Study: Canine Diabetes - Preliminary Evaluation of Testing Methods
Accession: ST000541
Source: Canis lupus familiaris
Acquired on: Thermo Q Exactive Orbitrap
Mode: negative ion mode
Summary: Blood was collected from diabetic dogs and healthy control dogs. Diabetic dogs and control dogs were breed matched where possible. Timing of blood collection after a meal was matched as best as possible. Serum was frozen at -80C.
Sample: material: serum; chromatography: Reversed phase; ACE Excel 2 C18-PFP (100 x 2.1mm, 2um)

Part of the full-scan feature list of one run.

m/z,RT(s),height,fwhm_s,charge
146.046,64,1.5e6,4,1
124.991,66,4.3e6,3,1
173.057,66,1.5e6,3,1
215.015,66,7.1e5,2,1
175.025,66,7.9e5,3,1
220.939,66,3.4e6,4,1
160.842,67,1.5e6,5,-
174.956,67,1.4e6,12,1
162.839,67,1.4e6,5,-
116.072,67,9.3e5,3,-
119.035,67,8.4e6,2,1
112.986,68,2.0e7,3,1
116.035,70,2.2e6,3,1
235.039,70,1.0e6,2,1
146.983,71,8.1e5,6,-
157.012,72,1.9e6,6,1
263.008,72,1.2e6,5,-
146.082,73,2.8e6,3,1
96.969,73,6.8e5,26,-
224.023,73,6.7e5,2,1
201.038,73,5.7e6,5,1
89.024,73,3.5e8,4,1
133.014,73,1.2e7,2,1
187.042,73,8.9e6,4,1
149.009,73,7.7e5,2,-
87.008,73,3.2e6,4,1
186.045,73,2.1e6,4,-
131.046,73,1.6e6,2,1
201.002,73,1.6e6,5,-
85.004,73,1.1e6,2,-
179.056,73,7.8e5,4,1
217.083,74,7.0e5,2,1
178.054,75,1.5e6,2,-
187.109,75,9.4e5,3,1
187.072,76,4.7e6,3,1
254.982,77,4.9e6,3,1
178.054,79,1.6e6,3,-
144.030,81,6.9e5,4,1
216.031,83,8.4e5,4,1
148.044,83,5.2e6,3,1
243.062,85,4.5e6,3,1
333.057,85,1.1e6,3,1
174.041,85,7.3e5,3,1
147.030,91,1.0e6,3,1
308.065,93,2.7e6,3,1
272.089,93,1.0e7,3,1
318.094,93,9.2e6,3,1
362.084,93,5.9e6,3,1
370.055,93,1.4e6,4,1
123.056,94,6.8e5,3,1
129.019,97,3.0e6,4,-
116.035,100,8.5e5,4,1
160.061,103,8.9e5,4,1
96.960,105,8.5e6,25,1
208.937,105,8.8e5,28,-
89.024,105,1.0e6,32,-
83.025,106,9.8e5,3,1
128.035,107,3.0e7,4,1
167.021,107,1.1e7,3,1
257.016,107,1.9e6,3,1
264.988,107,1.0e6,3,1
196.023,107,8.6e5,5,1
292.079,109,8.1e5,3,1
130.051,109,1.5e6,6,1
191.020,113,2.7e6,4,1
197.040,113,1.1e6,4,-
153.067,119,1.8e6,3,1
135.031,119,8.0e6,3,1
117.019,121,8.4e5,4,-
139.007,125,5.6e6,14,-
103.040,126,2.8e6,3,1
256.094,127,9.5e5,3,1
302.099,127,1.8e6,3,1
346.089,127,9.9e5,3,1
130.051,132,2.8e6,4,1
117.019,136,8.3e6,4,1
121.033,136,1.1e6,4,-
103.040,139,1.4e7,4,1
171.027,139,9.9e5,4,1
151.026,147,4.5e6,4,1
220.939,148,3.0e6,11,1
189.040,149,8.1e6,4,1
233.012,152,1.8e6,13,1
167.035,181,1.9e6,4,1
116.983,200,8.3e6,275,1
180.067,200,5.7e6,4,1
118.999,200,1.1e6,260,1
383.122,201,1.0e6,4,1
248.054,201,9.4e5,6,1
117.056,243,1.9e6,5,1
188.986,244,2.0e7,15,-
190.982,244,9.1e5,15,-
300.963,245,7.7e5,15,-
187.978,245,1.5e6,17,-
189.990,245,1.3e6,14,-
306.925,274,1.2e6,276,-
235.082,321,7.0e5,7,1
88.988,325,6.3e7,327,1
156.975,329,8.2e5,326,-
220.065,350,9.9e5,5,-
153.023,357,7.0e5,10,-
117.056,357,4.5e6,5,1
267.073,366,1.5e7,2,1
357.069,366,2.1e6,2,1
335.061,366,9.3e5,3,1
303.050,366,8.5e5,2,1
208.065,367,8.8e5,5,1
72.993,373,9.7e5,51,-
220.939,373,2.3e6,6,-
232.059,373,1.5e6,4,1
164.072,374,8.2e6,4,1
294.030,374,7.3e5,4,1
282.084,374,1.3e6,2,1
100.004,374,1.9e6,66,-
220.992,375,8.1e5,6,1
218.997,376,1.9e7,6,1
300.084,382,4.7e6,2,1
290.055,382,7.6e5,2,1
210.077,384,1.5e6,2,1
85.004,386,1.6e6,112,-
207.077,389,2.3e6,2,1
253.083,389,9.6e5,2,1
190.051,389,9.1e5,2,1
88.004,393,8.7e5,103,-
218.103,398,8.2e6,2,1
144.067,405,9.1e5,2,1
218.997,409,5.0e6,3,1
175.061,412,8.6e5,5,-
261.134,412,8.4e5,4,1
129.056,413,4.3e6,5,1
380.156,413,1.2e6,2,1
249.063,413,1.3e6,2,1
181.051,417,9.1e5,2,1
229.119,418,1.2e6,2,1
158.082,420,1.9e6,3,1
188.986,422,4.5e6,7,-
145.051,423,1.5e6,2,1
208.061,425,3.4e6,2,1
158.082,426,2.1e6,2,1
83.025,427,1.1e6,110,-
313.057,434,7.5e5,2,1
217.017,434,5.9e6,2,1
190.054,436,7.0e5,2,1
134.865,436,1.2e6,11,-
132.868,436,1.1e6,13,-
259.130,440,1.3e6,2,1
172.991,443,1.6e7,5,1
238.018,445,2.9e6,2,1
96.960,445,1.2e6,2,-
160.842,446,8.0e5,6,1
129.056,446,1.1e7,5,1
261.134,446,9.4e5,4,1
175.061,447,8.9e5,6,-
217.017,447,8.8e5,5,1
181.051,449,9.3e6,2,1
249.038,449,8.0e5,2,1
227.104,451,1.5e6,2,1
174.956,452,3.9e6,79,-
234.974,453,2.8e6,3,1
174.056,454,1.8e6,3,-
222.077,455,1.2e6,2,1
227.104,456,7.9e6,2,1
246.992,456,9.8e5,3,1
259.969,457,1.0e6,2,1
432.173,457,9.4e5,2,1
239.059,457,9.0e5,2,1
274.089,457,8.8e5,2,1
206.101,457,1.1e7,2,1
410.191,457,2.7e6,2,1
249.088,457,1.5e6,2,1
203.083,457,8.7e7,2,1
407.172,457,1.1e7,2,1
271.070,457,7.3e6,3,1
429.154,457,3.8e6,2,1
230.103,457,2.9e6,2,1
491.125,458,8.6e5,2,1
333.040,458,7.8e5,4,1
312.072,459,1.9e6,2,1
238.018,459,3.4e6,2,1
188.035,461,1.6e7,2,1
144.045,461,1.7e6,2,-
256.023,461,9.6e5,3,1
172.040,461,8.0e5,2,1
172.098,465,1.2e6,2,1
131.071,468,1.0e6,3,1
203.002,469,3.7e6,3,1
167.038,469,1.1e6,3,1
158.082,473,1.0e6,2,1
229.959,474,1.5e6,3,1
206.046,475,1.8e6,2,1
137.024,475,1.0e6,2,1
261.007,477,1.4e6,3,1
261.088,479,9.9e5,2,1
131.071,479,6.2e6,2,1
275.023,482,1.6e6,3,1
172.098,483,3.8e6,2,1
158.082,486,3.9e6,2,1
218.101,486,1.2e6,2,1
215.083,486,9.5e6,2,1
283.070,486,1.3e6,2,1
165.019,486,1.2e6,2,-
215.002,489,3.2e6,4,1
242.997,489,7.5e5,3,1
306.102,490,1.0e6,2,1
163.044,491,9.7e5,2,1
240.085,494,1.3e6,2,1
186.114,494,1.1e6,2,1
172.098,494,2.4e7,2,1
273.007,494,1.6e6,3,1
212.002,495,5.4e7,4,1
446.994,495,8.4e5,3,1
231.033,495,7.0e6,3,1
160.842,495,3.2e6,3,1
279.989,495,2.2e6,4,1
164.836,495,9.2e5,3,-
192.067,496,5.6e6,2,1
245.012,501,1.7e6,3,1
190.051,507,2.4e6,2,1
243.974,507,1.0e6,3,1
204.070,507,1.6e7,2,1
272.057,507,1.2e6,2,1
279.018,508,1.1e6,3,1
230.013,509,1.1e6,3,1
165.056,510,2.3e6,2,1
232.083,511,8.7e7,2,1
158.009,511,1.2e7,2,1
300.070,511,3.2e6,2,1
487.155,511,1.0e6,1,1
114.019,511,7.1e5,2,1
115.003,511,1.1e6,2,1
316.035,511,7.7e5,2,1
160.842,512,2.0e6,3,1
151.040,513,1.9e6,2,1
121.030,513,1.6e6,2,1
173.082,514,4.0e6,2,1
168.989,515,8.8e5,6,1
212.979,515,9.0e5,6,1
249.088,516,1.1e6,2,1
209.045,518,8.8e5,2,1
192.067,520,1.4e6,2,1
187.007,520,3.4e6,4,1
226.018,523,1.4e6,4,1
165.056,524,4.2e6,2,1
171.066,525,1.1e6,5,1
269.010,525,1.1e6,3,1
201.023,526,2.2e7,3,1
206.082,526,3.7e6,2,1
230.997,529,1.3e6,4,1
231.077,532,3.5e6,2,1
153.019,535,1.3e6,7,1
159.066,536,1.6e6,2,1
115.076,536,1.5e6,2,1
176.072,543,8.1e6,2,1
244.059,543,8.9e5,2,1
231.077,549,9.6e5,2,1
333.155,550,8.2e5,2,1
164.035,550,4.9e6,3,1
219.114,550,1.3e6,2,1
387.166,551,9.8e5,2,1
245.093,552,4.4e6,2,1
350.151,553,8.9e5,2,1
240.034,553,3.5e6,4,1
187.098,553,8.8e6,2,1
209.079,553,9.0e5,2,1
204.067,554,5.6e6,2,1
218.979,555,1.0e6,5,1
145.087,557,1.0e6,3,1
206.952,559,5.5e6,4,1
91.003,561,9.6e6,973,1
218.085,561,1.3e6,2,1
174.956,562,5.0e6,141,1
229.017,563,6.9e6,5,1
199.007,564,2.6e7,5,1
389.091,564,1.4e6,4,1
514.284,565,1.2e6,2,1
275.946,572,1.3e6,5,1
201.023,572,1.2e6,5,1
335.023,573,2.1e6,4,1
199.098,575,1.5e6,3,1
194.046,578,7.6e5,2,1
144.045,584,1.0e6,2,1
245.049,586,2.7e6,5,1
201.113,591,1.6e6,2,1
229.062,594,1.1e6,2,1
207.070,596,1.4e6,5,1
213.023,596,1.3e6,4,1
106.041,597,7.8e5,1,-
141.050,598,7.8e6,3,1
171.103,599,2.1e6,2,1
137.024,599,2.0e6,2,1
223.007,599,9.4e5,5,1
214.145,600,7.4e5,2,1
514.284,600,2.7e6,3,1
160.842,600,1.0e6,2,-
162.839,600,9.7e5,2,-
206.046,600,8.3e7,2,1
280.119,600,7.4e7,2,1
163.040,600,1.9e6,2,1
119.050,600,1.7e6,2,1
316.096,600,1.3e6,2,1
561.245,601,9.2e6,2,1
583.227,601,4.7e6,2,1
348.106,601,4.3e6,3,1
410.077,601,8.4e5,3,-
106.041,601,7.2e5,1,-
319.130,602,8.3e5,3,1
106.041,607,9.0e5,3,1
213.023,608,1.0e6,5,-
196.025,618,2.6e6,9,1
186.056,620,1.6e6,2,1
369.228,620,4.9e6,2,1
209.085,621,4.2e6,5,1
242.176,633,2.7e6,2,1
254.979,633,8.9e5,5,1
225.150,637,9.9e5,2,1
335.125,641,1.7e6,2,1
369.228,646,1.3e6,2,1
106.041,650,2.1e6,3,-
83.025,650,1.0e6,32,-
156.067,653,7.9e7,2,1
230.140,653,4.8e7,2,1
483.269,653,2.3e6,2,1
360.098,653,7.7e5,3,1
298.127,653,5.0e6,3,1
461.287,653,1.0e6,2,1
288.098,653,9.0e5,3,1
267.124,656,9.6e5,2,1
329.233,657,5.6e6,2,1
556.325,657,7.7e5,2,1
556.325,660,7.6e5,2,-
329.233,665,5.5e6,2,1
274.988,666,8.9e5,2,1
169.087,673,1.3e6,3,1
213.015,675,8.2e5,7,1
275.059,681,7.8e5,5,1
190.928,683,6.7e5,266,1
322.083,685,7.9e5,3,1
332.111,685,4.1e6,3,1
190.051,686,8.3e7,2,1
264.124,686,5.4e7,2,1
529.255,686,4.0e6,2,1
551.237,686,1.9e6,2,1
147.045,686,1.8e6,2,1
568.266,687,1.8e6,2,1
303.135,687,2.9e7,2,1
229.062,687,2.2e7,2,1
607.277,687,2.2e6,2,1
629.259,687,7.0e5,2,1
371.122,688,2.8e6,2,1
329.233,700,4.1e6,4,1
293.176,727,5.2e6,2,1
309.171,731,9.4e5,2,1
420.250,752,3.9e6,2,1
410.221,752,8.3e5,2,1
374.244,752,7.0e5,2,1
239.129,757,9.0e5,2,1
311.186,761,9.0e5,2,1
293.176,766,8.7e6,2,1
315.254,767,9.5e5,2,1
538.315,768,1.2e6,5,1
279.196,770,1.1e6,2,1
500.278,775,7.3e5,2,1
315.254,777,4.6e6,2,1
564.330,779,2.9e6,3,1
588.330,780,4.3e6,3,1
476.278,783,1.9e6,2,1
500.278,783,1.4e6,2,1
588.330,787,7.5e6,3,1
129.936,787,7.0e5,15,-
564.330,788,9.3e6,3,1
173.926,788,1.0e6,26,-
293.176,788,8.2e5,3,1
194.082,799,2.2e6,2,1
540.330,802,2.8e6,3,1
452.278,807,1.1e6,3,1
277.144,812,1.4e6,2,1
540.330,814,1.9e7,4,1
612.261,814,9.2e5,4,1
608.318,814,8.9e5,4,1
530.302,814,7.6e5,4,1
566.346,815,9.1e5,4,1
478.294,818,9.4e5,3,1
566.346,825,7.1e6,4,1
616.362,830,7.3e5,3,1
319.228,836,1.3e6,2,1
221.155,839,1.0e6,2,1
554.346,845,9.8e5,3,1
233.155,852,9.2e5,2,1
239.067,860,1.0e6,2,1
299.259,867,9.2e5,2,1
568.362,867,2.4e6,4,1
480.310,869,2.0e6,3,1
299.259,875,7.3e5,2,1
640.292,878,1.5e6,5,1
568.362,879,1.7e7,5,1
636.349,879,6.8e5,6,1
83.025,884,7.9e5,4,1
239.059,889,7.6e5,3,-
854.592,914,1.2e6,181,-
250.145,914,2.5e6,2,1
